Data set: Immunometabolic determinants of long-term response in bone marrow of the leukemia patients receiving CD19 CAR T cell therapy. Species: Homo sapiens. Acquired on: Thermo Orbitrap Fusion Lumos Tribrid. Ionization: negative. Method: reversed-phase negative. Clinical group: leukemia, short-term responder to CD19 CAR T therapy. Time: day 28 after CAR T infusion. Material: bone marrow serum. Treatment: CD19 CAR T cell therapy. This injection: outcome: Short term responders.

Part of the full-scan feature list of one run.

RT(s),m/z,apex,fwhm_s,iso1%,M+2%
450,1051.3869,9.4e5,2,52,17
450,431.2290,7.0e5,2,19,-
450,214.1448,4.2e5,3,-,-
450,375.1198,1.9e5,2,-,-
451,543.2812,4.7e5,2,28,-
451,245.1395,1.9e5,3,-,-
452,409.2236,2.7e5,3,-,-
453,137.0244,5.2e5,4,-,-
453,453.1570,2.1e5,3,-,-
453,329.1906,2.0e5,2,-,-
453,541.2657,1.1e6,2,30,-
453,255.1139,5.8e5,3,-,-
454,640.3345,2.3e5,2,-,-
455,530.1646,2.3e5,2,-,-
456,331.1301,1.0e6,2,20,-
456,138.0197,4.2e5,13,-,-
456,219.8455,2.3e5,16,-,-
457,313.1196,3.4e5,2,-,-
457,230.9559,1.9e5,26,-,-
457,129.9364,1.7e5,17,-,-
457,211.0000,5.3e5,20,-,-
457,162.9988,3.8e5,45,-,-
457,257.1394,3.6e5,11,-,-
457,179.0350,3.1e5,3,-,-
457,188.9980,3.0e5,38,-,-
457,375.1197,2.8e5,2,-,-
457,142.9926,2.4e5,30,-,-
457,229.8743,1.9e5,18,-,-
458,308.0854,2.5e5,2,-,-
458,433.2082,2.0e5,2,-,-
459,196.9844,2.2e5,20,-,-
460,206.9885,4.3e5,16,-,-
460,160.8421,2.1e5,12,-,-
460,221.8425,1.8e5,12,-,-
460,387.1847,6.3e5,3,21,-
460,494.1935,4.4e5,3,-,-
460,445.1904,2.5e5,3,-,-
460,768.3814,2.0e5,2,-,-
460,171.1027,1.9e5,6,-,-
460,595.3240,1.7e5,2,-,-
